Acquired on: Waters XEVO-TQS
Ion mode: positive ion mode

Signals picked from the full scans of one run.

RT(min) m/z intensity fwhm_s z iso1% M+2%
8.70 709.798 1.3e7 24 - - -
8.70 322.464 1.3e7 22 - - -
8.70 322.528 1.2e7 11 - - -
8.70 754.474 1.1e7 21 - - -
8.72 327.074 1.2e7 11 - - -
8.72 402.419 1.1e7 9 - - -
8.74 445.949 1.6e7 66 - - -
8.74 534.541 1.4e7 42 - - -
8.76 489.861 1.6e7 143 - - -
8.76 343.846 1.2e7 10 - - -
8.76 759.211 1.2e7 10 - - -
8.76 798.383 1.1e7 9 - - -
8.76 621.658 1.1e7 13 - - -
8.77 149.676 1.3e7 28 - - -
8.79 117.729 1.5e7 28 - - -
8.79 240.458 1.3e7 15 - - -
8.81 117.793 1.7e7 78 - - -
8.81 445.821 1.6e7 45 - - -
8.81 326.369 1.2e7 15 - - -
8.83 753.898 1.4e7 16 - - -
8.83 401.971 1.3e7 31 - - -
8.83 240.394 1.2e7 9 - - -
8.85 164.145 1.3e7 5 - - -
8.85 163.953 1.3e7 15 - - -
8.85 164.081 1.3e7 12 - - -
8.87 710.182 1.7e7 109 - - -
8.87 162.289 1.6e7 63 - - -
8.87 267.410 1.3e7 12 - - -
8.87 753.770 1.2e7 7 - - -
8.88 710.246 1.5e7 116 - - -
8.92 753.834 1.2e7 32 - - -
8.92 180.599 1.2e7 8 - - -
8.98 326.882 1.3e7 17 - - -
8.99 754.026 1.5e7 54 - - -
8.99 401.907 1.2e7 5 - - -
9.05 326.369 1.3e7 8 - - -
9.08 324.385 1.7e7 91 - - -
9.08 240.010 1.4e7 23 - - -
9.12 240.138 1.5e7 45 - - -
9.18 611.417 1.7e7 5 - - -
9.18 750.698 1.5e7 9 - - -
9.18 322.656 1.4e7 21 - - -
9.19 612.121 1.7e7 9 - - -
9.19 325.089 1.4e7 15 - - -
9.21 343.974 1.6e7 11 - - -
9.21 611.481 1.6e7 7 - - -
9.21 751.082 1.5e7 4 - - -
9.21 322.721 1.5e7 24 - - -
9.23 344.038 1.6e7 4 - - -
9.27 611.289 1.6e7 10 - - -
9.28 343.782 1.7e7 130 - - -
9.56 358.505 1.7e7 16 - - -
9.59 358.761 1.7e7 12 - - -
9.76 798.959 1.5e7 9 - - -
9.78 541.902 1.6e7 9 - - -
9.79 798.831 1.5e7 10 - - -
9.87 799.023 1.6e7 10 - - -
9.94 687.587 1.4e7 8 - - -
9.96 687.907 1.6e7 13 - - -
10.01 835.570 1.4e7 5 - - -
10.03 516.618 1.6e7 10 - - -
10.03 459.967 1.5e7 10 - - -
10.07 835.506 1.6e7 9 - - -
10.09 613.209 1.6e7 10 - - -
10.27 822.513 1.7e7 8 - - -
10.30 537.998 1.7e7 10 - - -
10.32 487.877 1.7e7 29 - - -
10.36 267.922 1.6e7 8 - - -
10.56 402.099 1.7e7 9 - - -
10.69 460.352 1.7e7 20 - - -
10.70 268.370 1.6e7 10 - - -
10.74 402.227 1.7e7 9 - - -
10.74 326.369 1.6e7 34 - - -
10.76 460.543 1.6e7 7 - - -
10.98 326.305 1.6e7 26 - - -
10.98 239.754 1.6e7 10 - - -
11.00 267.986 1.5e7 10 - - -
11.01 460.543 1.7e7 29 - - -
11.03 831.346 1.7e7 13 - - -
11.03 570.003 1.6e7 14 - - -
11.03 326.177 1.5e7 10 - - -
11.05 834.738 1.4e7 13 - - -
11.09 683.298 1.4e7 8 - - -
11.20 613.273 1.7e7 26 - - -
11.20 334.756 1.5e7 13 - - -
11.21 687.331 1.6e7 21 - - -
11.25 402.035 1.7e7 9 - - -
11.25 542.670 1.5e7 8 - - -
11.36 487.941 1.6e7 19 - - -
11.38 831.346 1.6e7 11 - - -
11.40 326.177 1.6e7 16 - - -
11.40 535.373 1.5e7 8 - - -
11.43 267.986 1.5e7 7 - - -
11.45 267.922 1.6e7 12 - - -
11.45 570.003 1.5e7 17 - - -
11.51 485.700 1.7e7 13 - - -
11.52 761.003 1.5e7 20 - - -
11.54 268.370 1.6e7 12 - - -
11.54 609.305 1.5e7 5 - - -
11.54 460.608 1.5e7 15 - - -
